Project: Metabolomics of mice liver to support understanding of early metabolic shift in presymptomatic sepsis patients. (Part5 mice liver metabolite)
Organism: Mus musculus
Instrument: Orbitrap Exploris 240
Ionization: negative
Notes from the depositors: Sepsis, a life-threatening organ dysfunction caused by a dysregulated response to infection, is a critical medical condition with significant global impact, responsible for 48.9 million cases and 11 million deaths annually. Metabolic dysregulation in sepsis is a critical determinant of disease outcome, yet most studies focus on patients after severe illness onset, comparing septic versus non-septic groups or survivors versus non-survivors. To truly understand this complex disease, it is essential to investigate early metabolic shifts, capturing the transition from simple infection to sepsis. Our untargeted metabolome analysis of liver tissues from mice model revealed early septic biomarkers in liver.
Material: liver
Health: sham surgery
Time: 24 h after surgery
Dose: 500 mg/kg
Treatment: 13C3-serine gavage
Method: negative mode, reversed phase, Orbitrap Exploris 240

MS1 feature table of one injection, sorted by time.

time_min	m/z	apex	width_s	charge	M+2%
6.06	350.021	4.9e4	3	-	-
6.07	715.419	5.7e4	3	-	-
6.08	171.012	8.0e4	7	-	-
6.08	334.144	5.8e4	3	-	-
6.08	279.906	5.2e4	33	-	-
6.08	423.037	4.8e4	3	-	-
6.10	445.054	9.5e4	2	-	-
6.10	302.172	7.3e4	3	-	-
6.10	133.907	5.1e4	5	-	-
6.10	318.150	4.1e4	2	-	-
6.11	292.130	1.6e5	3	-	-
6.11	238.858	1.4e5	48	-	-
6.11	197.890	1.2e5	66	-	-
6.11	153.900	1.1e5	76	-	-
6.11	210.867	4.6e4	64	-	-
6.11	130.875	4.4e4	86	-	-
6.12	128.878	2.2e5	85	-	-
6.12	248.887	1.3e5	71	-	-
6.12	357.251	8.4e4	3	-	-
6.12	242.852	4.5e4	53	-	-
6.12	185.884	4.5e4	33	-	-
6.13	394.198	1.4e5	3	-	-
6.13	406.050	1.3e5	3	-	-
6.13	396.021	1.1e5	3	-	-
6.13	366.015	5.9e4	3	-	-
6.13	346.162	5.5e4	3	-	-
6.13	288.157	5.0e4	4	-	-
6.13	358.198	4.8e4	3	-	-
6.13	201.124	3.7e4	5	-	-
6.14	315.117	8.4e4	4	-	-
6.14	274.120	5.8e4	3	-	-
6.15	348.005	2.8e5	3	-	-
6.15	349.013	2.1e5	3	-	-
6.15	271.070	8.6e4	3	-	-
6.15	337.976	8.5e4	3	-	-
6.15	338.984	6.7e4	3	-	-
6.15	394.010	6.5e4	2	-	-
6.15	417.000	5.7e4	3	-	-
6.15	260.104	4.6e4	3	-	-
6.16	364.049	2.3e5	3	-	-
6.16	145.051	1.7e5	3	-	-
6.16	385.257	1.3e5	3	-	-
6.16	354.021	1.0e5	3	-	-
6.16	356.017	7.9e4	3	-	-
6.16	366.046	7.0e4	3	-	-
6.16	355.028	6.4e4	3	-	-
6.16	329.081	5.7e4	2	-	-
6.16	289.972	4.3e4	3	-	-
6.16	357.024	3.9e4	3	-	-
6.17	366.214	4.0e4	3	-	-
6.18	359.974	1.4e5	3	-	-
6.18	243.033	4.1e4	3	-	-
6.20	380.031	2.0e5	3	-	-
6.20	370.002	1.6e5	3	-	-
6.20	354.008	1.1e5	3	-	-
6.20	364.036	9.3e4	3	-	-
6.20	361.971	8.0e4	3	-	-
6.20	371.999	5.6e4	4	-	-
6.20	335.034	4.9e4	3	-	-
6.20	303.096	4.1e4	3	-	-
6.21	330.167	3.9e4	5	-	-
6.22	172.868	2.0e5	81	-	-
6.22	454.268	6.4e4	3	-	-
6.22	388.173	6.2e4	2	-	-
6.22	470.226	5.1e4	3	-	-
6.22	174.865	4.1e4	60	-	-
6.23	183.848	2.7e5	53	-	-
6.23	185.845	1.8e5	52	-	-
6.23	138.907	1.3e5	106	-	-
6.23	159.869	5.1e4	70	-	-
6.23	250.884	4.4e4	58	-	-
6.24	302.172	8.2e4	3	-	-
6.24	204.897	5.5e4	71	-	-
6.24	133.906	4.6e4	3	-	-
6.24	220.896	3.9e4	39	-	-
6.25	261.128	2.5e5	3	-	-
6.25	322.141	6.8e4	3	-	-
6.25	396.022	5.4e4	3	-	-
6.25	406.050	5.1e4	3	-	-
6.26	549.268	7.3e4	3	-	-
6.26	706.390	6.5e4	3	-	-
6.27	102.949	2.8e5	3	-	-
6.27	432.106	6.4e4	3	-	-
6.29	279.099	2.2e5	3	1	-
6.29	261.088	1.7e5	3	-	-
6.29	360.177	4.0e4	4	-	-
6.30	311.943	1.5e5	3	-	-
6.30	301.914	9.9e4	3	-	-
6.30	273.145	6.6e4	3	-	-
6.30	372.214	6.4e4	3	-	-
6.30	303.913	5.7e4	43	-	-
6.30	300.193	5.3e4	3	-	-
6.30	293.885	4.1e4	19	-	-
6.31	692.295	5.7e4	3	-	-
6.31	369.178	3.9e4	4	-	-
6.32	329.081	2.0e5	3	-	-
6.32	297.143	1.4e5	3	-	-
6.32	319.052	1.2e5	3	-	-
6.32	328.073	1.2e5	3	-	-
6.32	343.148	1.1e5	2	-	-
6.32	331.081	9.8e4	3	-	-
6.32	442.066	9.8e4	3	-	-
6.32	407.194	8.4e4	3	-	-
6.32	397.068	8.1e4	3	-	-
6.32	387.056	8.1e4	3	-	-
6.32	345.125	8.1e4	2	-	-
6.32	372.083	7.8e4	3	-	-
6.32	362.054	7.2e4	3	-	-
6.32	475.011	7.1e4	3	-	-
6.32	318.044	5.8e4	3	-	-
6.33	293.151	1.6e5	3	-	-
6.33	357.251	6.8e4	3	-	-
6.33	356.144	3.8e4	3	-	-
6.35	290.115	1.5e5	3	-	-
6.35	676.324	1.4e5	3	2	-
6.35	462.182	1.2e5	2	-	-
6.35	121.029	6.9e4	5	-	-
6.35	193.839	3.7e4	60	-	-
6.36	193.877	1.6e5	64	-	-
6.36	165.019	1.2e5	5	-	-
6.36	195.874	6.5e4	58	-	-
6.36	178.880	4.6e4	46	-	-
6.36	724.881	4.6e4	3	2	-
6.36	155.897	4.0e4	53	-	-
6.37	259.130	1.4e5	3	-	-
6.37	235.858	4.7e4	55	-	-
6.39	327.135	9.1e4	3	-	-
6.39	270.971	5.0e4	58	-	-
6.39	331.141	4.5e4	3	-	-
6.39	364.188	4.2e4	4	-	-
6.40	245.887	4.0e4	48	-	-
6.41	149.887	1.4e5	68	-	-
6.41	212.882	4.3e4	61	-	-
6.42	391.116	2.7e5	3	-	-
6.42	304.130	2.1e5	3	-	-
6.42	167.928	1.8e5	57	-	-
6.42	261.128	1.7e5	3	-	-
6.42	277.123	1.2e5	3	-	-
6.42	243.890	1.1e5	38	-	-
6.42	213.915	1.0e5	44	-	-
6.42	201.889	1.0e5	21	-	-
6.42	313.100	7.3e4	3	-	-
6.42	385.246	3.7e4	3	-	-
6.43	224.895	6.4e4	21	-	-
6.44	303.924	6.6e4	3	-	-
6.44	438.073	6.2e4	3	-	-
6.44	277.976	5.7e4	3	-	-
6.45	367.013	2.5e5	3	-	-
6.45	146.082	2.0e5	3	-	-
6.45	377.042	1.8e5	3	-	-
6.45	356.984	1.5e5	3	-	-
6.45	331.036	9.7e4	3	-	-
6.45	369.010	8.4e4	3	-	-
6.45	158.082	5.2e4	3	-	-
6.45	428.044	4.0e4	3	-	-
6.46	330.204	2.3e5	3	-	-
6.46	213.964	1.3e5	4	-	-
6.46	332.125	8.1e4	3	-	-
6.46	444.197	5.6e4	3	-	-
6.46	134.875	3.6e4	73	-	-
6.48	388.094	1.5e5	3	-	-
6.48	702.368	3.7e4	3	-	-
6.49	378.065	1.3e5	3	-	-
6.49	357.214	7.7e4	5	-	-
6.49	269.975	5.5e4	4	-	-
6.49	332.165	5.3e4	3	-	-
6.50	406.050	2.0e5	3	-	-
6.50	396.022	1.7e5	2	-	-
6.50	760.400	1.6e5	3	2	-
6.50	582.276	6.9e4	3	-	-
6.50	387.990	5.0e4	3	-	-
6.51	644.306	8.9e4	3	-	-
6.51	375.121	7.8e4	3	-	-
6.51	271.166	6.9e4	3	-	-
6.52	230.997	2.7e5	3	-	-
6.52	388.005	1.5e5	3	-	-
6.52	626.389	1.3e5	3	-	-
6.52	331.128	1.2e5	2	-	-
6.52	544.299	1.2e5	2	-	-
6.52	400.031	1.2e5	3	-	-
6.52	377.133	1.1e5	2	-	-
6.52	363.065	1.0e5	3	-	-
6.52	390.002	9.5e4	3	-	-
6.52	389.012	8.6e4	3	-	-
6.52	499.239	7.3e4	5	-	-
6.52	307.130	6.4e4	3	-	-
6.52	431.053	3.9e4	3	-	-
6.52	257.049	3.9e4	3	-	-
6.53	295.112	1.3e5	3	-	-
6.53	331.939	1.1e5	3	-	-
6.53	598.234	5.1e4	3	-	-
6.53	865.910	4.9e4	3	2	-
6.54	489.236	1.2e5	3	-	-
6.54	341.968	1.0e5	3	-	-
6.54	599.274	9.5e4	3	2	-
6.54	358.198	9.0e4	3	-	-
6.54	321.911	9.0e4	3	-	-
6.55	343.199	1.2e5	3	-	-
6.55	385.246	6.1e4	4	-	-
6.56	779.388	1.5e5	3	2	-
